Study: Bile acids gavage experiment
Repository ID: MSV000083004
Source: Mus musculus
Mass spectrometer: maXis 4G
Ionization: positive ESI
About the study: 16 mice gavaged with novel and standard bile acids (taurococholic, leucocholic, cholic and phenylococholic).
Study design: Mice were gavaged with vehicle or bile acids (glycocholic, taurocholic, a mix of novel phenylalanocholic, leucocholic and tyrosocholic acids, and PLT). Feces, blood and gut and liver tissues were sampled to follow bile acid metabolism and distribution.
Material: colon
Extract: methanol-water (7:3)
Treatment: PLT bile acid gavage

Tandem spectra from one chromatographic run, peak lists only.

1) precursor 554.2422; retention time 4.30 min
ProductMz | I(rel) [%]
86.101 | 11
120.085 | 13
121.102 | 9
129.105 | 9
136.075 | 8
159.094 | 11
167.091 | 9
175.120 | 10
185.168 | 10
201.126 | 9
213.084 | 9
213.125 | 10
228.168 | 10
229.096 | 8
229.119 | 9
249.165 | 13
256.139 | 10
309.134 | 8
455.225 | 9
536.239 | 28
538.235 | 10
554.245 | 100

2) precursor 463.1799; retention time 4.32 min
ProductMz | I(rel) [%]
110.078 | 14
116.076 | 16
121.068 | 10
123.049 | 12
130.092 | 10
140.076 | 43
140.110 | 10
144.105 | 10
146.061 | 10
152.060 | 12
159.096 | 10
166.063 | 10
177.061 | 9
185.134 | 13
188.070 | 10
251.176 | 10
253.154 | 10
259.099 | 10
269.189 | 12
448.153 | 11
460.289 | 12
463.182 | 100

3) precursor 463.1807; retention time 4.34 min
ProductMz | I(rel) [%]
84.087 | 5
110.073 | 6
116.076 | 4
120.088 | 6
135.118 | 5
140.065 | 5
145.104 | 4
148.120 | 5
155.123 | 5
156.077 | 5
180.104 | 4
188.070 | 4
204.104 | 4
211.140 | 5
227.124 | 8
243.119 | 4
253.168 | 4
255.210 | 5
271.178 | 4
286.151 | 6
461.260 | 6
463.181 | 100

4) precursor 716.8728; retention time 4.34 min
ProductMz | I(rel) [%]
143.121 | 89
147.116 | 16
171.114 | 100
227.112 | 9
258.109 | 19
284.170 | 14
286.139 | 80
287.141 | 14
300.160 | 10
329.182 | 22
339.204 | 10
355.207 | 19
357.175 | 53
371.192 | 24
399.222 | 12
425.240 | 10
426.233 | 10
428.223 | 12
442.262 | 23
470.259 | 41
492.280 | 9
610.343 | 11

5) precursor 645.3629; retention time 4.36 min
ProductMz | I(rel) [%]
86.102 | 6
136.078 | 15
171.154 | 8
185.163 | 7
199.142 | 10
199.181 | 68
200.184 | 9
213.158 | 6
226.116 | 6
227.174 | 100
228.178 | 11
263.136 | 12
326.243 | 48
327.246 | 16
362.205 | 12
397.320 | 6
425.312 | 17
426.311 | 6
552.217 | 10
554.250 | 11
572.251 | 7
588.376 | 6

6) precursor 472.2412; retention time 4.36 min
ProductMz | I(rel) [%]
109.050 | 3
109.105 | 4
120.085 | 6
124.075 | 4
136.078 | 5
137.063 | 3
168.065 | 8
171.123 | 4
180.103 | 100
181.108 | 12
183.138 | 4
185.137 | 4
197.130 | 4
211.150 | 3
245.125 | 4
247.084 | 7
303.174 | 4
347.156 | 17
348.155 | 4
351.183 | 6
369.192 | 4
469.235 | 4

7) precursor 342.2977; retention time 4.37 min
ProductMz | I(rel) [%]
91.063 | 7
97.110 | 11
120.085 | 9
131.090 | 7
152.066 | 6
163.094 | 7
170.159 | 6
171.119 | 6
179.067 | 7
186.150 | 16
187.087 | 8
188.009 | 6
188.148 | 8
188.169 | 12
200.054 | 8
200.204 | 27
209.102 | 13
220.094 | 6
261.007 | 8
271.158 | 6
294.070 | 6
342.298 | 100

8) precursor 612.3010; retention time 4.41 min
ProductMz | I(rel) [%]
120.086 | 4
129.105 | 2
131.087 | 2
138.068 | 2
159.093 | 2
166.089 | 2
187.148 | 2
197.130 | 2
210.079 | 3
217.139 | 2
223.106 | 2
234.158 | 2
263.138 | 4
301.099 | 2
323.167 | 2
351.160 | 2
368.174 | 2
393.181 | 2
407.295 | 2
421.166 | 2
554.226 | 2
612.302 | 100

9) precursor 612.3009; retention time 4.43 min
ProductMz | I(rel) [%]
102.061 | 3
120.086 | 3
132.085 | 3
175.124 | 3
177.062 | 3
180.103 | 3
197.132 | 4
202.083 | 3
215.141 | 3
223.158 | 3
226.084 | 3
235.109 | 3
316.125 | 4
329.064 | 3
332.112 | 3
351.158 | 3
417.190 | 3
460.709 | 3
490.238 | 5
609.301 | 3
610.287 | 3
612.304 | 100

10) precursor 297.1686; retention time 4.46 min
ProductMz | I(rel) [%]
106.067 | 18
107.055 | 15
110.063 | 38
124.080 | 36
125.089 | 21
136.079 | 38
138.094 | 13
150.101 | 13
164.074 | 46
179.095 | 14
180.101 | 17
185.135 | 12
211.126 | 35
212.129 | 16
213.136 | 15
223.118 | 22
225.140 | 22
270.136 | 20
273.086 | 14
283.144 | 19
285.157 | 100
286.167 | 25

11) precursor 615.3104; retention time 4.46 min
ProductMz | I(rel) [%]
148.076 | 9
202.086 | 23
254.083 | 8
313.151 | 19
321.148 | 13
324.182 | 8
325.098 | 9
325.154 | 29
326.150 | 12
327.163 | 10
343.160 | 9
344.167 | 8
365.145 | 100
366.151 | 36
367.162 | 18
446.236 | 16
490.229 | 51
491.237 | 41
492.241 | 31
612.298 | 19
613.302 | 51
615.307 | 79

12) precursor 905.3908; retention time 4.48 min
ProductMz | I(rel) [%]
136.077 | 6
156.083 | 7
175.126 | 6
186.094 | 8
209.086 | 7
213.125 | 8
214.135 | 6
244.131 | 6
303.173 | 6
353.098 | 7
406.105 | 6
416.139 | 6
485.263 | 8
586.066 | 7
591.322 | 7
593.335 | 11
613.677 | 7
614.859 | 7
643.845 | 7
902.400 | 8
903.372 | 11
905.398 | 100

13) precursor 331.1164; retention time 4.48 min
ProductMz | I(rel) [%]
91.058 | 2
107.054 | 4
129.048 | 2
131.052 | 2
141.076 | 2
145.106 | 2
155.087 | 2
182.069 | 2
183.012 | 2
183.078 | 3
197.060 | 2
197.099 | 3
211.076 | 100
212.079 | 11
213.082 | 2
225.093 | 6
249.098 | 2
253.088 | 24
254.093 | 3
257.010 | 2
271.095 | 11
272.097 | 2

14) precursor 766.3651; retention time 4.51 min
ProductMz | I(rel) [%]
172.109 | 10
180.104 | 93
181.105 | 20
187.106 | 11
187.150 | 19
213.092 | 14
224.136 | 7
303.170 | 100
304.173 | 18
305.183 | 8
317.205 | 8
327.121 | 13
339.119 | 44
340.122 | 11
351.209 | 8
371.183 | 10
439.165 | 8
444.232 | 8
451.177 | 8
461.260 | 8
464.211 | 14
466.212 | 31

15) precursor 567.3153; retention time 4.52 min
ProductMz | I(rel) [%]
86.105 | 15
107.052 | 16
117.078 | 11
120.087 | 15
159.090 | 18
170.063 | 16
180.099 | 12
191.080 | 27
197.128 | 13
199.182 | 12
216.140 | 14
234.149 | 31
238.099 | 12
245.125 | 14
258.163 | 12
311.174 | 100
312.176 | 27
334.312 | 12
339.162 | 14
565.333 | 22
565.366 | 28
567.318 | 70

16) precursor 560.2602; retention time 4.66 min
ProductMz | I(rel) [%]
109.105 | 7
120.082 | 6
130.049 | 7
148.006 | 9
162.052 | 7
173.131 | 6
180.149 | 5
184.075 | 5
186.086 | 5
219.114 | 5
238.167 | 6
251.153 | 5
290.073 | 6
381.090 | 5
409.105 | 5
462.253 | 8
503.245 | 5
543.323 | 7
554.240 | 7
557.293 | 7
558.237 | 9
560.259 | 100

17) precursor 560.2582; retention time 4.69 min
ProductMz | I(rel) [%]
86.104 | 7
151.121 | 6
159.091 | 5
159.118 | 6
176.060 | 4
180.105 | 5
192.094 | 7
207.147 | 7
215.096 | 4
217.088 | 6
259.097 | 5
263.136 | 6
277.113 | 5
337.249 | 6
441.296 | 4
482.109 | 4
482.335 | 5
500.220 | 5
554.244 | 8
557.259 | 8
558.335 | 7
560.261 | 100

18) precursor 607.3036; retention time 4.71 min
ProductMz | I(rel) [%]
124.082 | 6
156.079 | 6
165.059 | 4
180.104 | 100
181.109 | 12
209.138 | 6
220.134 | 4
227.175 | 6
263.131 | 6
287.139 | 7
290.176 | 4
303.168 | 27
304.173 | 14
314.094 | 4
387.084 | 4
401.141 | 5
440.254 | 5
459.251 | 5
514.181 | 5
524.292 | 4
554.255 | 5
605.310 | 5

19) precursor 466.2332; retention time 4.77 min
ProductMz | I(rel) [%]
84.086 | 6
86.105 | 12
98.102 | 5
112.080 | 14
124.116 | 18
126.133 | 7
139.091 | 6
142.125 | 5
144.050 | 5
160.081 | 21
166.090 | 5
169.137 | 13
172.118 | 9
181.134 | 61
182.141 | 7
209.130 | 7
225.160 | 100
226.162 | 14
228.052 | 11
273.161 | 18
279.169 | 16
317.191 | 7

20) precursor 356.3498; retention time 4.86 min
ProductMz | I(rel) [%]
81.080 | 1
85.075 | 1
91.061 | 1
95.089 | 3
97.107 | 1
105.074 | 1
107.089 | 1
119.090 | 1
127.052 | 1
133.104 | 1
143.090 | 1
159.114 | 1
163.113 | 1
184.207 | 11
185.132 | 1
185.204 | 1
198.187 | 2
200.202 | 38
201.203 | 6
202.218 | 27
203.222 | 2
356.351 | 100

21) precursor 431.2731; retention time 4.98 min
ProductMz | I(rel) [%]
105.077 | 8
109.108 | 6
119.092 | 8
133.100 | 9
135.119 | 6
145.102 | 12
147.121 | 13
159.116 | 20
161.137 | 13
173.135 | 15
174.138 | 6
175.148 | 6
193.124 | 7
255.211 | 6
267.178 | 5
279.202 | 7
337.248 | 10
355.261 | 20
356.259 | 7
389.228 | 5
429.261 | 6
431.274 | 100

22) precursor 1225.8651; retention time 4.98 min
ProductMz | I(rel) [%]
355.262 | 9
356.266 | 2
373.271 | 33
374.275 | 10
391.282 | 26
392.286 | 6
393.289 | 1
407.277 | 1
409.293 | 14
410.297 | 4
799.566 | 1
817.580 | 100
818.584 | 52
819.587 | 17
820.591 | 3

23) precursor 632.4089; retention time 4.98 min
ProductMz | I(rel) [%]
159.118 | 8
161.136 | 8
175.118 | 5
181.129 | 5
213.161 | 6
221.155 | 5
246.144 | 5
255.169 | 5
337.251 | 16
355.262 | 100
356.267 | 17
373.272 | 66
374.273 | 11
391.286 | 11
431.275 | 82
432.280 | 23
435.233 | 4
447.229 | 6
465.248 | 11
614.400 | 5
630.325 | 4
632.409 | 29

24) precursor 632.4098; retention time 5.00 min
ProductMz | I(rel) [%]
95.055 | 7
147.117 | 9
161.137 | 7
185.163 | 18
223.057 | 8
253.143 | 9
313.217 | 8
319.239 | 9
337.253 | 10
344.264 | 9
355.263 | 100
356.260 | 18
373.270 | 37
374.287 | 13
377.270 | 11
391.286 | 8
429.254 | 8
431.274 | 73
432.276 | 16
447.248 | 8
483.269 | 11
629.398 | 9

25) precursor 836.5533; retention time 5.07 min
ProductMz | I(rel) [%]
215.135 | 3
327.171 | 2
355.259 | 6
356.268 | 5
373.281 | 8
389.278 | 3
391.279 | 3
392.289 | 2
425.292 | 2
426.320 | 4
429.258 | 33
430.189 | 2
430.259 | 8
431.171 | 2
431.275 | 100
432.279 | 11
447.269 | 10
448.274 | 2
449.283 | 4
489.330 | 2
707.294 | 2
779.289 | 2

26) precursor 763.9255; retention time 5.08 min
ProductMz | I(rel) [%]
229.117 | 28
275.195 | 8
276.150 | 9
277.222 | 9
298.214 | 11
300.157 | 100
353.229 | 9
355.241 | 31
374.141 | 10
385.230 | 9
413.235 | 68
431.271 | 12
472.268 | 18
473.279 | 18
526.334 | 27
587.306 | 20
588.320 | 11
639.408 | 16
640.411 | 10
697.425 | 10
760.402 | 9
763.922 | 9

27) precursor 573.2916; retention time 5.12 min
ProductMz | I(rel) [%]
116.075 | 19
120.085 | 7
142.942 | 7
154.050 | 8
172.099 | 8
189.121 | 6
239.137 | 9
263.135 | 23
267.135 | 6
283.164 | 100
284.161 | 8
285.154 | 7
311.161 | 19
355.260 | 10
414.207 | 10
417.243 | 7
457.327 | 7
465.238 | 6
521.250 | 8
528.244 | 8
555.228 | 9
571.261 | 8

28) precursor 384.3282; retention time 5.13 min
ProductMz | I(rel) [%]
91.057 | 12
93.074 | 9
95.094 | 7
98.065 | 11
105.075 | 9
107.088 | 21
119.091 | 14
120.096 | 8
121.105 | 7
133.106 | 13
136.116 | 7
137.134 | 8
147.083 | 7
159.119 | 11
171.121 | 8
219.164 | 8
278.245 | 13
290.119 | 8
330.279 | 17
348.289 | 100
349.295 | 23
365.315 | 22

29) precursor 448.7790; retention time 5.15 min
ProductMz | I(rel) [%]
107.090 | 6
133.105 | 7
135.120 | 8
147.120 | 7
159.119 | 15
161.137 | 9
173.133 | 6
189.129 | 6
195.140 | 11
207.139 | 5
217.160 | 5
335.238 | 6
337.253 | 12
353.245 | 11
355.260 | 51
356.265 | 15
371.256 | 11
373.274 | 18
429.226 | 21
430.232 | 7
445.223 | 9
447.241 | 100

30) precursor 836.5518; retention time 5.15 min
ProductMz | I(rel) [%]
355.262 | 1
373.272 | 5
374.273 | 1
391.281 | 6
392.286 | 2
426.319 | 8
427.322 | 2
429.259 | 1
431.275 | 100
432.277 | 17
449.285 | 2
632.411 | 17
632.912 | 14
633.415 | 6
633.915 | 2
836.558 | 1

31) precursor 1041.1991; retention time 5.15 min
ProductMz | I(rel) [%]
373.272 | 22
374.279 | 6
391.290 | 32
392.281 | 9
431.276 | 14
432.285 | 5
631.400 | 6
632.413 | 100
632.913 | 99
633.352 | 5
633.416 | 35
633.913 | 12
634.416 | 13
819.571 | 5
835.558 | 10
836.048 | 10
836.560 | 76
837.057 | 66
837.562 | 44
838.056 | 16
839.554 | 8
861.539 | 12

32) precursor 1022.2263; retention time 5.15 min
ProductMz | I(rel) [%]
355.263 | 9
356.265 | 2
373.273 | 41
374.276 | 11
375.276 | 3
391.283 | 100
392.285 | 22
393.289 | 4
409.293 | 1
613.267 | 1
799.579 | 1
800.580 | 1
815.566 | 3
817.580 | 48
818.581 | 25
819.585 | 7
820.600 | 2

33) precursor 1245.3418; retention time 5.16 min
ProductMz | I(rel) [%]
373.270 | 4
391.281 | 9
392.287 | 4
426.317 | 37
427.327 | 9
431.270 | 33
432.279 | 8
632.407 | 4
632.918 | 4
817.578 | 16
818.580 | 8
835.562 | 4
836.054 | 7
836.554 | 43
837.059 | 40
837.554 | 37
838.065 | 8
838.558 | 5
839.563 | 100
840.565 | 37
841.568 | 8
1040.725 | 4

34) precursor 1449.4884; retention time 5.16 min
ProductMz | I(rel) [%]
373.268 | 7
392.285 | 8
426.317 | 32
427.329 | 8
431.280 | 8
817.594 | 40
818.576 | 12
834.606 | 9
835.612 | 11
836.559 | 38
837.060 | 37
837.564 | 32
838.046 | 12
839.566 | 100
840.571 | 71
841.568 | 12
842.565 | 10
1040.198 | 7
1040.709 | 16
1041.204 | 19
1041.723 | 11
1042.198 | 8

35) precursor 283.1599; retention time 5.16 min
ProductMz | I(rel) [%]
95.089 | 42
105.075 | 55
133.103 | 32
159.119 | 77
161.133 | 49
169.098 | 32
171.121 | 29
173.133 | 48
187.091 | 31
193.038 | 35
197.112 | 42
203.100 | 28
206.115 | 55
211.146 | 31
214.113 | 45
215.120 | 100
218.128 | 32
224.126 | 75
251.095 | 39
269.110 | 43
269.187 | 38
271.122 | 64

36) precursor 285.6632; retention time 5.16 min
ProductMz | I(rel) [%]
95.089 | 21
105.075 | 10
131.087 | 11
133.104 | 15
147.116 | 10
157.104 | 10
159.119 | 19
161.133 | 19
171.116 | 9
193.037 | 10
197.109 | 13
203.059 | 10
206.116 | 33
211.118 | 9
215.120 | 66
217.074 | 10
223.122 | 11
224.126 | 100
233.131 | 28
269.104 | 20
269.189 | 12
271.124 | 13

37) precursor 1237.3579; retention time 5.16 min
ProductMz | I(rel) [%]
373.275 | 44
374.279 | 8
391.283 | 40
392.286 | 19
393.286 | 9
407.283 | 9
418.265 | 5
424.325 | 7
426.319 | 33
427.322 | 13
431.276 | 48
440.260 | 4
620.409 | 4
815.569 | 6
817.577 | 100
818.583 | 63
819.591 | 18
828.461 | 5
839.555 | 81
839.657 | 5
840.570 | 35
841.553 | 14

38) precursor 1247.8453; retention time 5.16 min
ProductMz | I(rel) [%]
373.271 | 4
391.285 | 7
392.286 | 2
426.320 | 6
427.325 | 3
431.276 | 35
432.278 | 11
632.412 | 3
632.914 | 4
633.413 | 3
817.584 | 8
818.589 | 3
836.558 | 14
837.062 | 16
837.563 | 13
838.061 | 3
838.555 | 4
839.564 | 100
840.567 | 36
841.567 | 17
842.584 | 3
1060.161 | 2

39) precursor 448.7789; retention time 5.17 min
ProductMz | I(rel) [%]
135.118 | 6
145.104 | 8
147.120 | 7
159.119 | 15
161.132 | 12
173.138 | 6
195.137 | 6
207.142 | 7
213.163 | 7
255.213 | 5
337.250 | 6
343.265 | 6
353.245 | 14
355.262 | 75
356.265 | 22
371.259 | 7
373.273 | 13
411.220 | 9
429.230 | 28
430.225 | 6
445.224 | 8
447.239 | 100

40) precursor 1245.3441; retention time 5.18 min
ProductMz | I(rel) [%]
373.269 | 11
391.281 | 11
392.282 | 7
426.311 | 28
431.276 | 33
432.281 | 6
441.288 | 5
500.299 | 7
643.321 | 6
738.402 | 6
817.572 | 7
818.577 | 11
827.570 | 7
833.491 | 6
836.536 | 14
837.539 | 9
838.040 | 7
839.450 | 6
839.495 | 7
839.564 | 100
840.569 | 34
841.569 | 15

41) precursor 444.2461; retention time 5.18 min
ProductMz | I(rel) [%]
99.091 | 4
107.055 | 6
122.064 | 21
130.054 | 5
131.121 | 4
138.093 | 100
139.096 | 10
140.109 | 8
148.064 | 4
149.126 | 4
170.130 | 4
186.132 | 4
207.149 | 32
208.152 | 5
211.153 | 4
219.097 | 4
225.157 | 4
235.143 | 8
251.172 | 32
265.175 | 4
279.163 | 6
444.243 | 5

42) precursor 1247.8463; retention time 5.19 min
ProductMz | I(rel) [%]
230.067 | 5
391.275 | 10
426.312 | 7
429.265 | 7
431.276 | 100
432.278 | 32
433.281 | 6
436.650 | 6
449.281 | 13
473.286 | 5
657.283 | 7
789.384 | 6
819.897 | 5
837.572 | 6
839.554 | 22
840.559 | 22
841.456 | 6
841.590 | 6
877.959 | 5
881.336 | 6
1175.956 | 7
1195.067 | 7

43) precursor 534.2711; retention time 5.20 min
ProductMz | I(rel) [%]
107.093 | 5
142.943 | 14
210.127 | 6
244.040 | 6
344.256 | 5
388.206 | 5
411.216 | 9
412.229 | 5
429.228 | 17
447.240 | 60
448.244 | 21
465.250 | 100
466.255 | 28
483.258 | 33
484.269 | 9
485.262 | 5
493.249 | 5
511.248 | 6
512.260 | 6
513.311 | 5
531.355 | 8
532.338 | 10

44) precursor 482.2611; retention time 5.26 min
ProductMz | I(rel) [%]
86.105 | 11
117.069 | 6
124.120 | 7
126.127 | 5
130.070 | 9
132.086 | 9
145.104 | 8
158.097 | 46
159.101 | 9
160.079 | 17
169.138 | 18
170.140 | 6
176.108 | 100
177.112 | 12
188.144 | 31
189.146 | 6
203.120 | 9
225.161 | 7
245.164 | 15
279.171 | 10
289.191 | 43
290.197 | 6

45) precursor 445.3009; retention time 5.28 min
ProductMz | I(rel) [%]
95.088 | 3
107.088 | 4
131.091 | 3
133.100 | 4
135.119 | 3
137.048 | 4
137.101 | 6
138.094 | 6
145.105 | 4
153.099 | 10
157.105 | 4
166.087 | 3
181.095 | 8
211.147 | 5
213.163 | 4
216.109 | 4
223.188 | 3
290.131 | 3
427.243 | 11
427.290 | 6
429.243 | 3
445.303 | 100

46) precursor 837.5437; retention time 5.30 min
ProductMz | I(rel) [%]
135.005 | 5
147.084 | 4
169.133 | 4
217.137 | 4
353.236 | 5
354.251 | 3
356.268 | 4
372.145 | 4
429.176 | 4
429.260 | 100
430.272 | 20
431.208 | 6
431.275 | 41
432.280 | 16
433.286 | 4
463.244 | 4
483.749 | 4
513.289 | 4
518.211 | 4
519.250 | 4
535.178 | 3
715.576 | 3

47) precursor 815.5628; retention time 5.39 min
ProductMz | I(rel) [%]
145.106 | 2
159.120 | 3
319.239 | 2
335.231 | 4
337.251 | 3
343.260 | 2
353.247 | 9
354.264 | 2
355.262 | 100
356.264 | 26
371.256 | 8
372.261 | 4
373.272 | 75
374.274 | 13
389.269 | 25
390.272 | 6
391.280 | 4
407.245 | 2
407.276 | 4
409.252 | 2
429.257 | 2
431.278 | 2

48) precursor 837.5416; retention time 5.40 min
ProductMz | I(rel) [%]
86.103 | 3
129.099 | 3
170.134 | 3
197.128 | 3
201.086 | 3
217.141 | 3
287.175 | 3
337.244 | 3
355.258 | 12
356.262 | 4
373.272 | 15
374.278 | 6
429.260 | 76
430.264 | 20
431.166 | 3
431.275 | 100
432.278 | 25
433.291 | 4
447.278 | 4
449.280 | 11
614.269 | 3
617.388 | 3

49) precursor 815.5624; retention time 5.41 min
ProductMz | I(rel) [%]
145.101 | 6
180.104 | 7
181.101 | 6
199.147 | 7
255.136 | 7
261.184 | 6
327.239 | 7
337.224 | 11
343.268 | 6
353.252 | 7
355.261 | 100
356.266 | 37
371.254 | 18
373.273 | 82
374.281 | 21
389.268 | 34
390.264 | 12
391.274 | 8
407.244 | 7
407.325 | 6
408.279 | 8
429.263 | 6

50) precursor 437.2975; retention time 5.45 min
ProductMz | I(rel) [%]
121.105 | 9
135.109 | 9
138.129 | 21
149.099 | 15
159.114 | 10
177.057 | 9
184.072 | 33
204.176 | 100
205.179 | 13
222.183 | 17
258.186 | 10
267.206 | 60
268.205 | 16
275.217 | 12
276.198 | 50
277.200 | 15
321.217 | 11
339.233 | 26
340.230 | 14
347.185 | 9
353.199 | 9
420.273 | 9

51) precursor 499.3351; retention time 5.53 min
ProductMz | I(rel) [%]
147.119 | 7
148.011 | 3
157.099 | 6
161.140 | 4
191.108 | 4
209.115 | 8
213.089 | 4
245.185 | 5
255.167 | 6
256.176 | 9
274.226 | 3
295.247 | 4
313.209 | 5
333.148 | 4
333.240 | 5
337.253 | 4
339.235 | 4
351.251 | 5
462.285 | 4
481.324 | 3
497.328 | 8
499.338 | 100

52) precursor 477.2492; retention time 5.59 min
ProductMz | I(rel) [%]
147.047 | 5
149.062 | 5
158.101 | 6
161.137 | 8
163.080 | 12
166.085 | 6
177.055 | 11
242.143 | 5
243.209 | 5
245.135 | 5
251.089 | 12
351.188 | 6
395.223 | 9
413.235 | 25
414.233 | 5
431.245 | 64
432.245 | 21
449.258 | 100
450.258 | 27
467.266 | 14
472.274 | 5
474.302 | 5

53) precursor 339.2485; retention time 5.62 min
ProductMz | I(rel) [%]
105.077 | 6
121.087 | 6
124.076 | 11
131.091 | 7
134.100 | 8
135.104 | 9
138.093 | 9
145.104 | 12
180.103 | 100
181.105 | 13
200.161 | 6
204.027 | 10
214.078 | 17
216.093 | 7
222.043 | 7
224.055 | 12
238.037 | 8
240.052 | 33
242.068 | 19
258.063 | 26
259.074 | 8
260.034 | 6

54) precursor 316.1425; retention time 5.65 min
ProductMz | I(rel) [%]
107.089 | 9
111.118 | 5
124.082 | 9
133.067 | 4
133.100 | 5
138.093 | 11
159.120 | 6
166.089 | 5
178.057 | 5
180.103 | 100
181.101 | 14
204.040 | 10
206.049 | 5
211.149 | 7
214.067 | 4
222.041 | 9
224.062 | 12
240.057 | 38
242.070 | 33
245.230 | 7
249.184 | 6
258.064 | 18

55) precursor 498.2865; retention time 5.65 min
ProductMz | I(rel) [%]
144.093 | 46
151.026 | 41
159.121 | 44
169.103 | 81
177.134 | 46
178.058 | 44
180.102 | 100
208.063 | 70
213.161 | 49
229.154 | 56
239.030 | 45
242.190 | 44
322.022 | 41
333.241 | 50
335.179 | 42
351.173 | 71
352.150 | 62
408.661 | 47
429.141 | 52
441.236 | 43
449.331 | 68
453.248 | 51

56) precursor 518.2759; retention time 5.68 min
ProductMz | I(rel) [%]
126.022 | 6
148.006 | 6
177.060 | 6
211.148 | 6
225.109 | 8
395.229 | 17
396.230 | 6
413.238 | 62
414.235 | 16
431.243 | 100
432.253 | 22
449.257 | 98
450.265 | 19
465.255 | 15
467.267 | 50
468.275 | 19
477.254 | 11
485.273 | 7
495.271 | 11
497.325 | 7
515.334 | 25
516.341 | 16

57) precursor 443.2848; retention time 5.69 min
ProductMz | I(rel) [%]
109.106 | 9
115.081 | 4
116.067 | 7
136.079 | 4
138.095 | 6
147.086 | 4
153.100 | 4
159.124 | 5
161.131 | 6
174.058 | 4
177.135 | 7
181.096 | 5
235.102 | 13
279.172 | 4
317.159 | 4
353.056 | 4
357.279 | 4
411.083 | 5
411.238 | 6
431.242 | 5
441.244 | 4
443.285 | 100

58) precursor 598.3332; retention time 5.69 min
ProductMz | I(rel) [%]
124.079 | 8
126.025 | 17
146.059 | 6
162.057 | 60
163.060 | 11
180.104 | 100
181.107 | 21
190.050 | 29
208.060 | 71
209.066 | 6
209.132 | 6
213.163 | 11
227.147 | 7
303.166 | 15
304.166 | 7
319.240 | 16
320.244 | 6
337.250 | 39
338.260 | 7
462.266 | 57
463.265 | 16
464.266 | 6

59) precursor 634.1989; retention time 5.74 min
ProductMz | I(rel) [%]
162.053 | 10
177.056 | 9
190.953 | 10
219.137 | 7
367.170 | 10
395.253 | 11
413.718 | 7
418.766 | 7
454.196 | 9
462.311 | 7
484.243 | 15
500.214 | 11
502.258 | 18
503.249 | 8
518.232 | 7
520.264 | 15
521.279 | 7
534.221 | 21
535.233 | 10
536.233 | 100
537.229 | 17
538.251 | 11

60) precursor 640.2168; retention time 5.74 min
ProductMz | I(rel) [%]
175.128 | 6
195.086 | 11
209.100 | 6
289.195 | 6
290.196 | 7
299.210 | 8
302.174 | 7
333.163 | 8
337.195 | 7
388.146 | 6
392.191 | 6
481.283 | 7
504.281 | 6
521.274 | 8
524.204 | 7
524.249 | 6
530.222 | 7
542.250 | 100
543.257 | 18
544.260 | 12
558.237 | 10
560.248 | 6
